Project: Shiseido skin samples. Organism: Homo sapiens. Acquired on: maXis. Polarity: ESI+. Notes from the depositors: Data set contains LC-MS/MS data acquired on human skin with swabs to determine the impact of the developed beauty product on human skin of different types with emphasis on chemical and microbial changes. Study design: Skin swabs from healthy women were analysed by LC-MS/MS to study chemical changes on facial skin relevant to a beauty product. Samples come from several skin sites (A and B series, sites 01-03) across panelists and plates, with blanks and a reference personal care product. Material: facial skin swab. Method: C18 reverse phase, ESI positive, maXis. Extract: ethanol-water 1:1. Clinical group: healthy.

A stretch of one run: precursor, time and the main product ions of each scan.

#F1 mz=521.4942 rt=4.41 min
m/z|rel_int [%]
133.090|26
146.094|30
256.221|28
259.914|32
267.836|24
309.959|25
377.890|32
393.187|23
433.480|24
447.354|30
451.997|31
474.842|28
498.495|100
504.831|30
507.498|80
509.904|23
519.009|47
519.325|27

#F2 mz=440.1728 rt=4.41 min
m/z|rel_int [%]
136.002|66
163.007|58
175.110|93
205.134|72
241.000|62
256.158|50
263.085|58
285.220|63
288.188|52
296.905|50
324.249|51
349.003|53
354.945|54
408.327|62
419.841|81
422.162|51
431.181|61
438.248|100

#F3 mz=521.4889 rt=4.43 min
m/z|rel_int [%]
176.962|20
230.926|15
237.938|16
285.829|15
293.817|16
350.976|14
395.485|14
396.852|15
425.514|15
461.229|16
484.817|14
487.886|15
498.487|21
498.657|16
504.007|17
507.498|100
516.515|14
519.287|18

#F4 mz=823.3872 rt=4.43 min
m/z|rel_int [%]
203.177|15
255.146|14
407.326|14
453.335|100
454.341|24
469.339|14
471.335|15
546.785|14
576.782|14
579.280|14
582.748|14
608.244|16
647.373|27
647.481|13
720.752|15
731.886|15
745.419|14
748.648|14

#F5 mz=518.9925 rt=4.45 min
m/z|rel_int [%]
118.092|13
166.025|13
302.909|15
326.126|18
386.478|14
409.871|14
442.492|24
454.024|14
454.931|14
464.857|15
475.998|13
498.494|36
498.997|19
499.019|17
503.342|13
507.497|100
507.997|16
517.200|18

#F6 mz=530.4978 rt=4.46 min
m/z|rel_int [%]
103.074|100
133.090|24
177.113|26
197.090|29
257.173|24
274.103|27
274.847|25
319.998|24
355.184|30
375.213|25
377.977|25
386.973|26
429.357|25
464.878|24
471.234|24
507.501|35
516.530|28
519.015|38

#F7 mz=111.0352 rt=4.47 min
m/z|rel_int [%]
82.993|98
87.004|63
88.022|86
96.000|85
100.032|100
102.035|63

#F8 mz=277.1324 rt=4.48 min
m/z|rel_int [%]
201.041|57
217.131|63
219.059|100
219.919|64
222.775|15
230.929|86
234.954|57
248.942|66
249.932|53
257.948|94
258.939|93
260.933|78

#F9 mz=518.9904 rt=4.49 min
m/z|rel_int [%]
149.120|33
192.080|43
272.132|24
275.108|26
278.341|31
301.937|24
309.133|25
321.927|34
352.186|24
368.456|29
398.866|32
419.280|25
427.279|28
429.062|27
489.265|27
498.502|100
507.502|94
508.015|56

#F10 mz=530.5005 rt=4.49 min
m/z|rel_int [%]
103.072|64
133.083|82
147.099|85
207.064|71
213.147|73
271.916|98
305.232|72
319.925|67
329.957|85
394.815|70
404.934|67
429.482|71
480.157|65
499.025|63
504.850|71
506.132|62
507.315|65
507.493|100

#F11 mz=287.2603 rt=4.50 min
m/z|rel_int [%]
226.216|100
227.219|16
270.237|16

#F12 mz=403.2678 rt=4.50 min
m/z|rel_int [%]
192.049|6
226.217|100
227.218|22
228.241|5
240.923|10
270.241|79
271.245|27
284.224|5
334.221|5
350.851|5
355.862|5
355.926|6
386.899|6
387.234|4
396.847|8
401.219|7

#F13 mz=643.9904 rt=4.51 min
m/z|rel_int [%]
177.113|59
183.064|55
205.046|100
225.082|78
245.071|60
285.183|70
334.845|62
350.854|59
355.040|77
393.794|66
438.846|74
481.801|59
506.802|70
532.484|57
558.434|57
573.633|62
586.930|78
641.822|72

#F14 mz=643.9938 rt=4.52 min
m/z|rel_int [%]
133.084|100
221.132|53
234.097|47
245.107|47
263.119|83
268.184|51
322.078|58
328.112|57
382.077|82
440.817|60
490.830|71
491.393|58
495.805|60
517.318|84
567.799|47
576.346|49
609.861|50
642.087|55

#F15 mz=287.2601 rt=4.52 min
m/z|rel_int [%]
89.058|16
105.103|23
107.047|23
123.115|7
124.994|20
201.121|15
214.910|24
226.215|100
232.024|22
248.936|17
264.924|17
266.947|8
285.123|22

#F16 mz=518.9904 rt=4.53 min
m/z|rel_int [%]
170.116|17
177.129|24
229.920|19
294.353|22
320.919|17
348.215|19
367.180|18
368.883|20
388.335|22
413.902|31
451.514|22
481.986|21
498.497|20
498.981|18
507.503|100
516.525|18
517.278|21
517.309|24

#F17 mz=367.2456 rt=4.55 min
m/z|rel_int [%]
166.927|15
186.105|64
193.942|82
227.211|26
229.191|53
234.929|100
235.080|66
258.975|53
283.234|40
309.865|69
332.912|88
337.961|21
344.229|54
347.961|78
356.125|76
362.863|77

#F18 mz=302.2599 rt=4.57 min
m/z|rel_int [%]
109.100|8
110.060|11
119.078|7
141.092|8
183.178|9
204.909|9
215.055|6
226.215|7
227.221|6
248.231|6
255.153|6
264.228|6
266.250|100
267.247|9
284.249|14
285.115|7
285.283|9
302.264|21

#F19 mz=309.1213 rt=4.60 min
m/z|rel_int [%]
130.038|68
187.068|100
209.154|70
252.855|37
260.914|58
274.911|49
275.202|87
290.891|88
292.926|80

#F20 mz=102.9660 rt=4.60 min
m/z|rel_int [%]
84.958|49
85.001|55
88.020|100
97.028|76

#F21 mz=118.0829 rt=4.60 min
m/z|rel_int [%]
99.003|15
100.021|14
101.005|16
118.087|100

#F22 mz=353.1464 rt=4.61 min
m/z|rel_int [%]
97.064|100
125.094|61
143.095|61
149.093|75
180.978|72
217.121|73
222.042|53
228.821|50
233.075|58
254.064|15
281.888|60
291.911|96
326.752|34
337.124|54
345.398|18
350.914|98
351.148|47
351.258|40

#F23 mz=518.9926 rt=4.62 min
m/z|rel_int [%]
103.074|31
126.043|25
168.984|21
273.975|20
279.201|21
286.955|24
376.840|19
395.695|21
435.829|23
441.804|21
448.822|24
451.497|34
462.926|19
491.277|19
498.487|38
501.310|27
507.495|100
517.338|35

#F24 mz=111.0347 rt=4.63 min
m/z|rel_int [%]
74.890|4
79.019|35
88.022|44
97.026|100
99.099|11

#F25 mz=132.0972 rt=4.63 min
m/z|rel_int [%]
79.022|70
86.096|100
91.064|12
108.878|17
109.104|13
113.962|44

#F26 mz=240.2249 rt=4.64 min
m/z|rel_int [%]
101.129|64
149.013|45
152.984|64
178.087|51
183.166|39
194.903|100
223.135|34
227.966|24

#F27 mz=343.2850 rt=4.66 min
m/z|rel_int [%]
240.231|100
241.234|19

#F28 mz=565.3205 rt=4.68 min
m/z|rel_int [%]
103.074|95
117.090|63
133.084|36
147.103|68
165.103|30
205.149|32
234.151|26
239.134|25
255.078|34
290.894|30
319.190|28
332.856|26
355.229|26
404.426|27
453.412|26
562.329|100
562.863|35
563.765|31

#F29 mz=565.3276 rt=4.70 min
m/z|rel_int [%]
103.072|27
133.085|37
147.101|41
151.990|34
155.069|31
161.118|27
239.166|30
263.151|34
285.150|43
350.900|32
358.828|30
406.212|31
417.279|29
426.864|32
502.956|26
562.860|35
563.283|26
563.360|100

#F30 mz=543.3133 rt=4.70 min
m/z|rel_int [%]
117.096|59
124.080|65
133.084|86
161.110|60
203.053|60
223.151|59
240.111|66
277.858|91
293.073|78
372.211|65
436.145|73
440.484|65
507.496|69
507.582|60
511.020|100
516.508|94
522.913|78
540.320|65

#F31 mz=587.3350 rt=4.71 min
m/z|rel_int [%]
111.075|47
118.092|51
133.083|72
175.074|49
177.111|77
187.116|59
233.068|59
251.084|49
309.194|48
311.167|83
328.204|100
472.236|47
519.269|50
548.968|51
576.488|48
584.841|50
584.882|56
585.362|99

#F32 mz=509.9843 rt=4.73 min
m/z|rel_int [%]
89.058|22
165.113|21
170.971|12
177.109|18
253.156|11
276.091|11
286.348|14
335.109|11
338.149|13
392.843|12
451.484|13
480.480|23
498.491|51
499.005|16
507.500|100
507.589|12
507.998|18
508.235|10

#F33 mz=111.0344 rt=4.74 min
m/z|rel_int [%]
79.017|100
79.099|12
80.012|35
87.005|9
88.020|51
91.027|54

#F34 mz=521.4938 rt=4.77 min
m/z|rel_int [%]
145.062|16
146.090|14
179.071|14
187.115|15
229.926|14
238.114|16
311.174|17
335.109|18
404.496|14
498.493|84
500.487|14
507.492|100
507.598|18
510.998|16
512.003|16
516.499|24
519.489|19
519.969|14

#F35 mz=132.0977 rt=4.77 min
m/z|rel_int [%]
90.522|43
113.961|100

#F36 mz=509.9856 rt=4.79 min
m/z|rel_int [%]
128.105|14
169.098|13
189.028|19
311.208|18
324.872|15
361.943|21
370.978|14
386.474|16
399.856|17
404.103|18
433.942|17
470.504|18
471.201|15
487.104|21
498.499|39
507.498|100
507.993|28
508.246|21

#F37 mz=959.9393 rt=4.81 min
m/z|rel_int [%]
338.266|84
356.958|62
395.213|65
462.780|48
556.974|91
609.712|61
610.699|48
689.792|48
739.344|100
786.011|72
788.664|65
808.806|51
813.284|49
834.799|59
837.754|60
890.603|46
937.748|61
957.992|76

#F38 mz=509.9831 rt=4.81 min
m/z|rel_int [%]
117.036|20
133.065|17
189.039|24
199.066|16
199.140|19
201.113|20
327.203|48
429.032|24
434.837|28
446.856|22
451.484|26
453.779|17
491.262|18
498.497|35
498.538|25
507.498|100
507.619|18
508.001|49

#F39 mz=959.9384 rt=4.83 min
m/z|rel_int [%]
117.081|76
210.101|74
263.078|61
316.927|63
317.267|55
319.162|67
453.324|60
456.286|61
517.757|75
648.728|57
651.894|61
761.204|100
821.472|82
824.677|69
824.817|66
840.846|61
952.562|57
953.883|70

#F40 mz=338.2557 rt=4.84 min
m/z|rel_int [%]
95.083|44
105.068|58
129.859|11
241.073|41
253.876|47
266.024|55
297.934|64
300.059|17
303.161|49
308.898|100
313.090|37
314.954|7
320.105|16
320.904|45
336.214|25

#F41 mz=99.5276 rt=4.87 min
m/z|rel_int [%]
79.015|64
79.513|65
88.024|100
89.759|23
99.531|21

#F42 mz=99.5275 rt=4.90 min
m/z|rel_int [%]
79.016|50
88.023|100
91.028|20
97.026|49

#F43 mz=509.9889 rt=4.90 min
m/z|rel_int [%]
117.116|20
133.109|21
239.158|24
249.007|22
285.017|24
299.930|31
307.026|25
320.926|21
339.970|26
342.931|27
396.486|22
459.897|27
491.294|24
498.498|29
500.484|21
501.213|21
506.987|42
507.500|100

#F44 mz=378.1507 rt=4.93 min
m/z|rel_int [%]
167.108|16
175.969|16
191.036|15
232.001|15
240.228|28
241.227|14
253.107|16
255.238|18
267.162|20
289.904|15
327.888|21
328.031|18
349.355|15
353.040|17
360.152|100
361.147|32
365.930|15
369.898|21

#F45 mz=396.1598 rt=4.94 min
m/z|rel_int [%]
117.088|8
167.036|8
189.038|9
245.070|14
271.126|15
275.130|10
321.845|11
324.285|12
347.019|14
360.153|28
361.874|11
371.227|9
377.694|7
378.161|100
378.238|10
379.160|32
380.155|23
389.191|7

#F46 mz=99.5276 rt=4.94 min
m/z|rel_int [%]
77.994|30
79.018|38
87.001|41
88.023|100
97.028|36

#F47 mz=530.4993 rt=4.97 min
m/z|rel_int [%]
139.076|29
177.108|35
253.892|48
331.057|50
339.920|38
357.862|36
359.239|40
389.344|29
479.371|35
484.979|34
494.819|43
501.779|48
507.498|100
508.892|38
510.151|30
519.002|34
522.274|38
528.015|29

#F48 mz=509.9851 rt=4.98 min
m/z|rel_int [%]
95.085|79
124.076|89
256.877|82
266.156|76
336.211|63
370.353|82
385.145|69
395.488|53
405.132|64
422.873|53
437.890|69
453.950|75
482.131|53
493.806|82
500.229|57
501.732|100
504.307|61
507.501|66

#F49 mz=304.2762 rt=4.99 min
m/z|rel_int [%]
139.013|20
182.936|88
192.103|45
200.196|16
215.889|96
225.884|49
233.903|75
257.976|63
258.895|100
265.906|81
268.260|95
269.256|52
272.154|68
273.929|73
286.280|56
287.235|30
302.694|40

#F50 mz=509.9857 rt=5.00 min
m/z|rel_int [%]
102.068|23
175.104|21
177.105|21
209.080|19
277.088|19
340.902|20
395.483|35
402.879|24
410.877|24
415.930|19
426.982|19
430.724|22
439.786|19
451.490|20
481.098|19
498.490|73
499.492|29
507.491|100

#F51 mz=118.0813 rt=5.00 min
m/z|rel_int [%]
100.024|100

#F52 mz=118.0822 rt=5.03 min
m/z|rel_int [%]
76.305|100

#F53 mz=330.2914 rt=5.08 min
m/z|rel_int [%]
105.070|19
141.161|8
149.059|12
206.903|10
213.163|9
239.932|12
264.266|13
268.965|11
274.265|10
275.251|10
276.262|10
281.923|10
294.277|100
295.233|9
295.280|24
303.071|10
306.887|8
312.291|28

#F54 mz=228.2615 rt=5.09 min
m/z|rel_int [%]
99.987|79
135.095|89
170.085|87
189.093|100

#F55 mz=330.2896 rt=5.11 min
m/z|rel_int [%]
194.907|19
203.918|23
212.059|11
233.223|16
235.855|36
238.855|14
256.872|17
264.265|29
274.246|30
276.910|19
282.289|16
287.876|17
294.281|100
295.279|43
301.909|24
312.300|13
313.292|19
314.841|11

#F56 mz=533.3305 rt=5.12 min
m/z|rel_int [%]
89.058|86
124.082|68
133.087|100
146.115|38
173.130|26
191.126|50
197.028|32
261.161|32
285.126|26
327.203|57
333.218|32
398.855|36
415.293|35
429.329|32
431.510|37
507.501|42
521.009|28
531.299|36

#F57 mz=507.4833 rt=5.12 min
m/z|rel_int [%]
89.058|57
133.086|100
177.111|35
178.115|18
195.102|21
221.136|52
291.187|17
319.187|28
368.965|24
390.058|19
395.802|23
402.387|23
451.043|17
485.784|17
499.279|17
500.016|22
505.272|31
505.345|17

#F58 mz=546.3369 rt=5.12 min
m/z|rel_int [%]
89.057|100
103.076|49
117.098|38
131.065|74
131.110|36
133.084|85
136.008|51
178.152|49
207.782|51
239.157|38
268.866|67
368.873|48
411.260|39
444.739|52
490.752|35
493.983|43
526.522|43
544.293|34

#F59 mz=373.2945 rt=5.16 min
m/z|rel_int [%]
254.247|100
255.250|11

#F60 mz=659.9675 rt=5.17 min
m/z|rel_int [%]
103.068|18
117.087|48
131.102|18
133.084|71
175.100|32
175.120|20
177.116|100
199.124|31
221.155|22
250.910|20
265.167|33
354.228|18
392.348|18
437.194|69
450.792|18
453.150|27
534.377|20
552.129|19
